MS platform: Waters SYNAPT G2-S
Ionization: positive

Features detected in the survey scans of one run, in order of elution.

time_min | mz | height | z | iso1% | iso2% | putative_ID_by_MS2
2.01 | 123.045 | 1.1e4 | - | - | - |
2.01 | 302.196 | 9.4e3 | - | - | - |
2.01 | 253.117 | 8.6e3 | - | - | - |
2.01 | 212.091 | 6.9e3 | - | - | - |
2.01 | 281.150 | 6.7e3 | - | - | - |
2.01 | 121.065 | 5.6e3 | - | - | - |
2.01 | 163.040 | 5.4e3 | - | - | - |
2.01 | 255.083 | 5.2e3 | - | - | - |
2.01 | 190.087 | 5.0e3 | - | - | - |
2.01 | 245.082 | 4.4e3 | - | - | - |
2.01 | 252.086 | 4.3e3 | - | - | - |
2.01 | 210.113 | 4.3e3 | - | - | - |
2.01 | 183.114 | 3.9e3 | - | - | - |
2.01 | 167.071 | 3.2e3 | - | - | - |
2.09 | 288.181 | 4.5e4 | - | - | - |
2.09 | 153.055 | 3.1e4 | - | - | - |
2.09 | 317.120 | 2.0e4 | - | - | - |
2.09 | 185.081 | 1.8e4 | - | - | - |
2.09 | 125.060 | 1.2e4 | - | - | - |
2.09 | 154.087 | 1.1e4 | - | - | - |
2.09 | 195.065 | 7.4e3 | - | - | - |
2.09 | 387.162 | 7.3e3 | - | - | - |
2.09 | 241.105 | 5.5e3 | - | - | - |
2.09 | 151.076 | 5.4e3 | - | - | - |
2.09 | 193.049 | 5.1e3 | - | - | - |
2.09 | 439.157 | 4.8e3 | - | - | - |
2.09 | 194.081 | 4.6e3 | - | - | - |
2.09 | 425.141 | 4.5e3 | 1 | 37 | - |
2.09 | 403.157 | 4.3e3 | - | - | - |
2.09 | 205.085 | 4.1e3 | - | - | - |
2.09 | 209.116 | 3.8e3 | - | - | - |
2.09 | 327.141 | 3.7e3 | - | - | - |
2.09 | 134.097 | 3.5e3 | - | - | - |
2.09 | 278.103 | 3.2e3 | - | - | - |
2.15 | 197.129 | 3.3e4 | - | - | - |
2.15 | 177.055 | 2.2e4 | 1 | 14 | - |
2.15 | 385.147 | 1.9e4 | 1 | 20 | - |
2.15 | 192.066 | 1.8e4 | - | - | - |
2.15 | 138.066 | 1.2e4 | - | - | - |
2.15 | 393.078 | 1.2e4 | - | - | - |
2.15 | 116.071 | 5.1e3 | - | - | - |
2.15 | 423.126 | 4.3e3 | - | - | - |
2.15 | 135.117 | 4.1e3 | - | - | - |
2.15 | 325.126 | 3.9e3 | - | - | - |
2.21 | 395.094 | 9.1e4 | - | - | - |
2.21 | 219.063 | 2.7e4 | - | - | - |
2.21 | 137.060 | 1.9e4 | - | - | - |
2.21 | 192.105 | 1.3e4 | - | - | - |
2.21 | 179.070 | 1.3e4 | - | - | - |
2.21 | 263.103 | 1.2e4 | - | - | - |
2.21 | 225.074 | 1.0e4 | - | - | - |
2.21 | 197.080 | 8.1e3 | - | - | - |
2.21 | 147.044 | 5.4e3 | - | - | - |
2.21 | 152.071 | 4.3e3 | - | - | - |
2.21 | 151.112 | 3.4e3 | - | - | - |
2.21 | 231.063 | 3.3e3 | - | - | - |
2.29 | 130.050 | 1.3e6 | - | - | - |
2.29 | 265.118 | 8.3e5 | - | - | - | C13H16N2O4 [M+H]+
2.29 | 248.092 | 2.4e5 | - | - | - |
2.29 | 136.076 | 1.8e5 | - | - | - |
2.29 | 129.067 | 1.7e5 | - | - | - |
2.29 | 247.108 | 1.4e5 | - | - | - |
2.29 | 147.077 | 9.3e4 | 1 | 5 | - |
2.29 | 263.139 | 3.6e4 | - | - | - |
2.29 | 220.097 | 2.8e4 | - | - | - |
2.29 | 330.191 | 1.7e4 | - | - | - |
2.29 | 340.175 | 1.5e4 | 1 | 20 | - |
2.29 | 300.181 | 1.0e4 | - | - | - |
2.29 | 276.126 | 5.2e3 | - | - | - |
2.29 | 220.061 | 4.7e3 | - | - | - |
2.29 | 423.162 | 4.3e3 | - | - | - |
2.35 | 118.066 | 5.8e4 | - | - | - |
2.35 | 283.115 | 4.4e4 | 1 | 19 | - |
2.35 | 243.134 | 3.9e4 | - | - | - |
2.35 | 437.141 | 3.8e4 | - | - | - |
2.35 | 202.048 | 2.6e4 | - | - | - |
2.35 | 165.055 | 8.6e3 | - | - | - |
2.35 | 225.123 | 7.3e3 | - | - | - |
2.35 | 229.105 | 5.9e3 | - | - | - |
2.43 | 292.158 | 4.9e4 | - | - | - |
2.43 | 285.131 | 2.2e4 | - | - | - |
2.43 | 326.196 | 1.9e4 | - | - | - |
2.43 | 371.167 | 8.6e3 | - | - | - |
2.43 | 281.099 | 6.2e3 | - | - | - |
2.43 | 346.131 | 4.9e3 | - | - | - |
2.49 | 397.111 | 5.1e5 | 1 | 15 | - |
2.49 | 163.076 | 2.4e4 | - | - | - |
2.49 | 302.197 | 2.1e4 | 1 | 20 | - |
2.49 | 221.079 | 1.7e4 | - | - | - |
2.49 | 294.170 | 1.6e4 | - | - | - |
2.49 | 199.097 | 1.0e4 | - | - | - |
2.49 | 316.212 | 9.0e3 | - | - | - |
2.49 | 342.191 | 7.7e3 | - | - | - |
2.49 | 419.093 | 7.4e3 | - | - | - |
2.49 | 134.061 | 6.8e3 | - | - | - |
2.49 | 135.081 | 6.1e3 | - | - | - |
2.49 | 195.064 | 5.5e3 | - | - | - |
2.57 | 225.110 | 2.5e5 | - | - | - |
2.57 | 135.045 | 4.6e4 | - | - | - |
2.57 | 239.089 | 3.1e4 | - | - | - |
2.57 | 149.097 | 1.3e4 | - | - | - |
2.57 | 269.136 | 1.3e4 | - | - | - |
2.57 | 381.116 | 8.0e3 | - | - | - |
2.57 | 167.107 | 5.8e3 | - | - | - |
2.57 | 249.112 | 5.0e3 | - | - | - |
2.57 | 107.050 | 4.7e3 | - | - | - |
2.57 | 107.086 | 3.8e3 | - | - | - |
2.57 | 131.086 | 3.1e3 | - | - | - |
2.63 | 369.152 | 5.7e4 | 1 | 16 | - |
2.63 | 211.145 | 2.6e4 | - | - | - |
2.63 | 130.051 | 1.8e4 | - | - | - |
2.63 | 451.121 | 8.7e3 | - | - | - |
2.63 | 427.157 | 8.7e3 | - | - | - |
2.63 | 251.126 | 4.9e3 | - | - | - |
2.63 | 411.128 | 4.8e3 | - | - | - |
2.63 | 373.146 | 4.5e3 | - | - | - |
2.63 | 193.122 | 4.1e3 | - | - | - |
2.63 | 231.102 | 3.2e3 | - | - | - |
2.69 | 387.126 | 7.3e3 | - | - | - |
2.69 | 201.127 | 4.2e3 | - | - | - |
2.69 | 119.086 | 3.2e3 | - | - | - |
2.77 | 374.085 | 3.5e4 | - | - | - |
2.77 | 130.066 | 2.8e4 | - | - | - | C9H8N+
2.77 | 451.193 | 1.7e4 | 1 | 22 | - |
2.77 | 176.071 | 1.3e4 | - | - | - |
2.77 | 328.212 | 1.3e4 | - | - | - |
2.77 | 177.128 | 1.1e4 | - | - | - |
2.77 | 199.021 | 1.0e4 | - | - | - |
2.77 | 429.212 | 5.9e3 | - | - | - |
2.77 | 153.128 | 3.1e3 | - | - | - |
2.83 | 121.029 | 2.1e5 | - | - | - |
2.83 | 267.121 | 2.4e4 | - | - | - |
2.83 | 383.131 | 1.1e4 | 1 | 19 | - |
2.83 | 239.126 | 7.2e3 | - | - | - |
2.83 | 307.116 | 6.0e3 | - | - | - |
2.91 | 272.186 | 1.6e5 | - | - | - |
2.91 | 344.207 | 1.1e5 | 1 | 17 | - |
2.91 | 279.131 | 4.5e4 | - | - | - |
2.91 | 397.110 | 2.0e4 | - | - | - |
2.91 | 137.060 | 1.3e4 | - | - | - |
2.91 | 221.079 | 1.3e4 | - | - | - |
2.91 | 130.050 | 9.6e3 | - | - | - |
2.91 | 240.123 | 6.0e3 | - | - | - |
2.91 | 266.103 | 5.6e3 | - | - | - |
2.91 | 109.065 | 5.4e3 | - | - | - |
2.91 | 181.086 | 5.1e3 | - | - | - |
2.91 | 163.076 | 4.9e3 | - | - | - |
2.97 | 399.126 | 5.6e4 | 1 | 16 | - |
2.97 | 223.094 | 2.2e4 | 1 | 11 | - |
2.97 | 265.105 | 7.8e3 | - | - | - |
2.97 | 227.126 | 7.7e3 | - | - | - |
2.97 | 288.085 | 5.8e3 | - | - | - |
2.97 | 137.096 | 3.2e3 | - | - | - |
3.05 | 211.131 | 2.1e4 | - | - | - |
3.05 | 209.079 | 1.2e4 | - | - | - |
3.05 | 123.081 | 9.8e3 | - | - | - |
3.05 | 151.076 | 8.1e3 | - | - | - |
3.05 | 316.212 | 6.5e3 | - | - | - |
3.05 | 467.152 | 5.5e3 | - | - | - |
3.05 | 120.081 | 5.3e3 | - | - | - |
3.05 | 295.116 | 3.1e3 | - | - | - |
3.11 | 261.110 | 2.6e4 | - | - | - |
3.11 | 203.107 | 1.4e4 | - | - | - | C13H15O2+
3.11 | 291.131 | 1.3e4 | 1 | 11 | - |
3.11 | 241.105 | 9.5e3 | - | - | - |
3.11 | 157.101 | 8.8e3 | - | - | - |
3.11 | 304.154 | 6.4e3 | - | - | - |
3.11 | 269.149 | 5.0e3 | - | - | - |
3.11 | 207.101 | 4.5e3 | - | - | - |
3.11 | 175.112 | 3.7e3 | - | - | - |
3.11 | 323.158 | 3.3e3 | - | - | - |
3.16 | 149.060 | 4.7e5 | - | - | - |
3.16 | 121.066 | 2.7e5 | - | - | - |
3.16 | 191.071 | 7.2e4 | - | - | - |
3.16 | 118.066 | 1.1e4 | - | - | - |
3.16 | 167.071 | 1.0e4 | - | - | - |
3.16 | 365.121 | 7.5e3 | - | - | - |
3.16 | 163.076 | 7.0e3 | - | - | - |
3.16 | 125.060 | 5.0e3 | - | - | - |
3.16 | 123.045 | 4.5e3 | - | - | - |
3.16 | 193.050 | 4.2e3 | - | - | - |
3.16 | 107.050 | 3.6e3 | - | - | - |
3.24 | 387.162 | 1.6e5 | - | - | - | C16H28NaO9+
3.24 | 311.149 | 3.7e4 | - | - | - |
3.24 | 293.138 | 2.8e4 | - | - | - |
3.24 | 346.222 | 1.0e4 | - | - | - |
3.24 | 275.128 | 8.5e3 | 1 | 22 | - |
3.24 | 409.144 | 8.4e3 | - | - | - |
3.24 | 253.105 | 6.4e3 | - | - | - |
3.24 | 463.157 | 6.2e3 | - | - | - |
3.24 | 247.132 | 6.1e3 | - | - | - |
3.24 | 403.135 | 6.0e3 | - | - | - |
3.24 | 202.067 | 5.9e3 | - | - | - |
3.24 | 229.121 | 5.0e3 | - | - | - |
3.24 | 309.131 | 4.0e3 | - | - | - |
3.24 | 201.127 | 3.6e3 | - | - | - |
3.24 | 219.138 | 3.4e3 | - | - | - |
3.24 | 374.253 | 3.4e3 | - | - | - |
3.24 | 130.065 | 3.4e3 | - | - | - |
3.30 | 272.186 | 7.0e4 | - | - | - |
3.30 | 330.227 | 2.2e4 | 1 | 15 | - |
3.30 | 345.152 | 1.9e4 | - | - | - |
3.30 | 267.121 | 1.6e4 | - | - | - |
3.30 | 284.186 | 1.6e4 | - | - | - |
3.30 | 287.146 | 5.4e3 | - | - | - |
3.30 | 307.116 | 4.6e3 | - | - | - |
3.30 | 327.105 | 3.9e3 | - | - | - |
3.38 | 385.147 | 4.2e4 | 1 | 15 | - |
3.38 | 209.115 | 7.2e3 | - | - | - |
3.38 | 250.112 | 5.0e3 | - | - | - |
3.38 | 407.130 | 4.7e3 | 1 | 24 | - |
3.38 | 269.136 | 3.3e3 | - | - | - |
3.44 | 221.079 | 3.0e4 | - | - | - |
3.44 | 181.086 | 2.2e4 | - | - | - |
3.44 | 369.152 | 1.3e4 | - | - | - |
3.44 | 135.081 | 1.3e4 | - | - | - |
3.44 | 371.167 | 1.0e4 | 1 | 19 | - |
3.44 | 429.186 | 3.4e3 | - | - | - |
3.44 | 469.178 | 3.3e3 | - | - | - |
3.52 | 462.233 | 1.4e4 | 1 | 25 | - |
3.52 | 225.111 | 5.8e3 | - | - | - |
3.52 | 130.051 | 5.3e3 | - | - | - |
3.52 | 411.199 | 4.2e3 | - | - | - |
3.58 | 170.060 | 8.1e5 | - | - | - |
3.58 | 332.243 | 3.7e4 | - | - | - |
3.58 | 115.055 | 3.1e4 | - | - | - |
3.58 | 284.186 | 2.2e4 | 1 | 19 | - |
3.64 | 407.167 | 1.0e4 | - | - | - |
3.64 | 133.102 | 4.1e3 | - | - | - |
3.72 | 421.147 | 3.5e5 | 1 | 18 | - | C19H26NaO9+
3.72 | 363.144 | 1.6e5 | 1 | 17 | - | C19H23O7+
3.72 | 159.117 | 9.7e4 | 1 | 12 | - |
3.72 | 483.147 | 4.9e4 | 1 | 22 | 5 |
3.72 | 130.066 | 2.5e4 | - | - | - |
3.72 | 381.154 | 2.0e4 | - | - | - |
3.72 | 302.196 | 1.6e4 | 1 | 16 | - |
3.72 | 437.118 | 1.4e4 | - | - | - |
3.72 | 207.101 | 9.2e3 | - | - | - |
3.72 | 299.128 | 8.6e3 | - | - | - |
3.72 | 307.115 | 7.3e3 | - | - | - |
3.72 | 327.122 | 7.3e3 | - | - | - |
3.72 | 497.126 | 7.0e3 | - | - | - |
3.72 | 328.212 | 6.9e3 | - | - | - |
3.72 | 403.136 | 6.1e3 | 1 | 21 | - |
3.72 | 271.133 | 6.0e3 | - | - | - |
3.72 | 249.111 | 5.6e3 | - | - | - |
3.72 | 253.122 | 5.3e3 | - | - | - |
3.72 | 358.222 | 4.9e3 | - | - | - |
3.72 | 499.119 | 3.9e3 | - | - | - |
3.72 | 201.127 | 3.8e3 | - | - | - |
3.72 | 231.101 | 3.8e3 | - | - | - |
3.72 | 394.034 | 3.5e3 | - | - | - |
3.77 | 383.131 | 3.4e4 | 1 | 17 | - |
3.77 | 481.131 | 1.5e4 | - | - | - |
3.77 | 165.055 | 6.2e3 | - | - | - |
3.77 | 223.096 | 5.1e3 | - | - | - |
3.77 | 305.100 | 3.7e3 | - | - | - |
3.85 | 449.141 | 2.1e4 | - | - | - |
3.85 | 193.121 | 7.7e3 | - | - | - |
3.85 | 425.143 | 6.7e3 | - | - | - |
3.85 | 185.115 | 5.9e3 | - | - | - |
3.85 | 450.175 | 3.3e3 | - | - | - |
3.85 | 433.110 | 3.2e3 | - | - | - |
3.91 | 354.227 | 7.0e3 | - | - | - |
3.99 | 421.146 | 4.7e5 | 1 | 17 | 3 |
3.99 | 245.115 | 1.0e5 | - | - | - |
3.99 | 159.117 | 9.2e4 | 1 | 12 | - | C12H15+
3.99 | 205.122 | 6.7e4 | - | - | - |
3.99 | 163.076 | 4.3e4 | - | - | - |
3.99 | 117.070 | 3.4e4 | 1 | 8 | - |
3.99 | 416.191 | 1.6e4 | - | - | - |
3.99 | 381.154 | 1.6e4 | 1 | 24 | - |
3.99 | 107.050 | 1.0e4 | - | - | - |
3.99 | 443.129 | 9.2e3 | 1 | 18 | - |
3.99 | 311.147 | 7.9e3 | - | - | - |
3.99 | 131.086 | 7.1e3 | - | - | - |
3.99 | 177.128 | 7.0e3 | - | - | - |
3.99 | 147.081 | 6.9e3 | - | - | - |
3.99 | 261.080 | 6.9e3 | - | - | - |
3.99 | 452.076 | 6.7e3 | 1 | 28 | - |
3.99 | 115.055 | 6.6e3 | - | - | - |
3.99 | 177.091 | 6.4e3 | - | - | - |
3.99 | 119.086 | 6.0e3 | - | - | - |
3.99 | 129.070 | 5.7e3 | - | - | - |
3.99 | 454.207 | 5.4e3 | - | - | - |
3.99 | 317.138 | 5.1e3 | - | - | - |
3.99 | 128.062 | 4.4e3 | - | - | - |
3.99 | 210.054 | 3.9e3 | - | - | - |
3.99 | 835.267 | 3.9e3 | - | - | - |
3.99 | 439.122 | 3.2e3 | - | - | - |
4.05 | 265.105 | 7.2e3 | 1 | 16 | - |
4.11 | 435.126 | 1.7e5 | 1 | 17 | 19 |
4.11 | 395.133 | 6.1e4 | 1 | 19 | 8 |
4.11 | 191.107 | 5.0e4 | 1 | 12 | - |
4.11 | 377.123 | 9.8e3 | 1 | 21 | - |
4.11 | 451.096 | 7.5e3 | - | - | - |
4.11 | 358.222 | 7.2e3 | - | - | - |
4.11 | 359.112 | 6.3e3 | - | - | - |
4.11 | 226.049 | 4.9e3 | - | - | - |
4.11 | 333.131 | 4.7e3 | - | - | - |
4.11 | 417.115 | 4.3e3 | - | - | - |
4.11 | 317.069 | 3.8e3 | - | - | - |
4.11 | 331.117 | 3.4e3 | - | - | - |
4.19 | 457.204 | 9.1e3 | - | - | - |
4.19 | 847.260 | 5.3e3 | 1 | 53 | - |
4.25 | 409.146 | 6.2e3 | - | - | - |
4.33 | 293.147 | 1.2e6 | 1 | 12 | 1 |
4.33 | 271.165 | 4.9e5 | 1 | 12 | 1 |
4.33 | 130.050 | 9.2e4 | - | - | - |
4.33 | 254.139 | 5.6e4 | - | - | - |
4.33 | 147.077 | 4.7e4 | - | - | - |
4.33 | 129.066 | 4.7e4 | 1 | 12 | - |
4.33 | 125.096 | 3.2e4 | 1 | 9 | - |
4.33 | 315.129 | 1.5e4 | - | - | - |
4.33 | 253.155 | 1.4e4 | - | - | - |
4.33 | 276.121 | 1.2e4 | - | - | - |
4.33 | 328.212 | 1.0e4 | - | - | - |
4.33 | 267.121 | 7.6e3 | - | - | - |
4.33 | 385.123 | 7.5e3 | - | - | - |
4.38 | 435.126 | 4.4e5 | 1 | 18 | 3 | C19H24NaO10+
4.38 | 369.152 | 2.5e5 | 1 | 14 | 3 |
4.38 | 259.094 | 1.1e5 | 1 | 13 | - |
4.38 | 219.102 | 1.1e5 | 1 | 11 | - | C13H15O3+
4.38 | 429.173 | 5.9e4 | - | - | - |
4.38 | 430.172 | 3.8e4 | 1 | 21 | - |
4.38 | 311.149 | 3.0e4 | - | - | - |
4.38 | 421.146 | 2.9e4 | 1 | 20 | - |
4.38 | 451.098 | 2.7e4 | 1 | 21 | 11 |
4.38 | 275.059 | 2.5e4 | - | - | - |
4.38 | 145.102 | 2.5e4 | 1 | 12 | - | C11H13+
4.38 | 163.076 | 1.5e4 | - | - | - |
4.38 | 117.071 | 1.4e4 | - | - | - |
4.38 | 177.128 | 1.3e4 | - | - | - |
4.38 | 159.117 | 9.9e3 | 1 | 14 | - |
4.38 | 135.117 | 9.7e3 | 1 | 13 | - |
4.38 | 173.096 | 9.6e3 | 1 | 14 | - |
4.38 | 715.310 | 8.4e3 | - | - | - |
4.38 | 265.143 | 8.4e3 | - | - | - |
4.38 | 107.086 | 7.3e3 | - | - | - |
4.38 | 237.112 | 7.2e3 | - | - | - |
4.38 | 247.133 | 5.4e3 | - | - | - |
4.38 | 193.121 | 5.2e3 | - | - | - |
4.38 | 107.050 | 4.8e3 | - | - | - |
4.38 | 466.056 | 4.6e3 | - | - | - |
4.38 | 153.128 | 4.2e3 | - | - | - |
4.38 | 283.154 | 4.0e3 | - | - | - |
4.38 | 149.133 | 3.7e3 | - | - | - |
4.38 | 119.086 | 3.7e3 | - | - | - |
4.38 | 275.127 | 3.5e3 | - | - | - |
4.47 | 409.183 | 3.9e3 | - | - | - |
4.47 | 457.108 | 3.4e3 | 1 | 22 | - |
4.47 | 387.163 | 3.1e3 | - | - | - |
4.52 | 223.073 | 4.5e3 | - | - | - |
4.52 | 445.144 | 3.9e3 | - | - | - |
4.52 | 253.142 | 3.4e3 | - | - | - |
4.58 | 293.138 | 1.0e4 | - | - | - |
4.58 | 193.063 | 9.9e3 | 2 | 20 | - |
4.58 | 303.132 | 8.3e3 | - | - | - |
4.58 | 391.134 | 8.0e3 | 1 | 17 | - |
4.58 | 354.227 | 5.7e3 | - | - | - |
4.58 | 235.133 | 4.1e3 | - | - | - |
4.58 | 285.185 | 3.4e3 | - | - | - |
4.66 | 286.201 | 9.5e3 | 1 | 19 | - |
4.66 | 374.163 | 5.4e3 | - | - | - |
4.66 | 333.131 | 3.6e3 | - | - | - |
4.72 | 328.212 | 1.1e4 | 1 | 22 | - |
4.80 | 121.065 | 9.8e3 | - | - | - |
4.93 | 330.227 | 6.5e4 | - | - | - |
4.93 | 253.142 | 3.4e3 | - | - | - |
4.99 | 267.120 | 2.9e5 | 1 | 11 | - |
4.99 | 209.117 | 3.0e4 | - | - | - |
4.99 | 283.085 | 2.1e4 | - | - | - |
4.99 | 289.102 | 1.3e4 | - | - | - |
4.99 | 227.128 | 1.2e4 | - | - | - |
4.99 | 191.107 | 1.0e4 | - | - | - |
4.99 | 149.097 | 7.0e3 | - | - | - |
4.99 | 298.050 | 6.7e3 | - | - | - |
4.99 | 121.102 | 5.2e3 | - | - | - |
4.99 | 131.086 | 4.8e3 | - | - | - |
4.99 | 371.167 | 4.0e3 | - | - | - |
4.99 | 163.112 | 4.0e3 | - | - | - |
4.99 | 385.146 | 3.5e3 | - | - | - |
4.99 | 145.102 | 3.1e3 | - | - | - |
5.05 | 421.147 | 1.5e4 | 1 | 20 | - |
5.05 | 303.086 | 9.2e3 | - | - | - | C16H15O6+
5.13 | 450.175 | 1.8e4 | - | - | - | C22H28NO9+
5.26 | 286.202 | 1.5e6 | 1 | 13 | - |
5.26 | 227.128 | 4.6e4 | 1 | 13 | - |
5.26 | 308.183 | 9.8e3 | - | - | - |
5.26 | 249.110 | 9.3e3 | - | - | - |
5.40 | 463.157 | 5.3e4 | - | - | - |
5.40 | 330.227 | 5.2e4 | - | - | - |
5.40 | 151.076 | 1.9e4 | - | - | - |
5.40 | 247.133 | 7.0e3 | - | - | - |
5.40 | 265.142 | 3.3e3 | - | - | - |
5.46 | 170.060 | 7.2e4 | - | - | - |
5.46 | 363.144 | 6.6e3 | 1 | 20 | - |
5.46 | 422.150 | 4.6e3 | - | - | - |
5.59 | 374.253 | 1.4e4 | - | - | - |
5.59 | 328.212 | 1.1e4 | - | - | - |
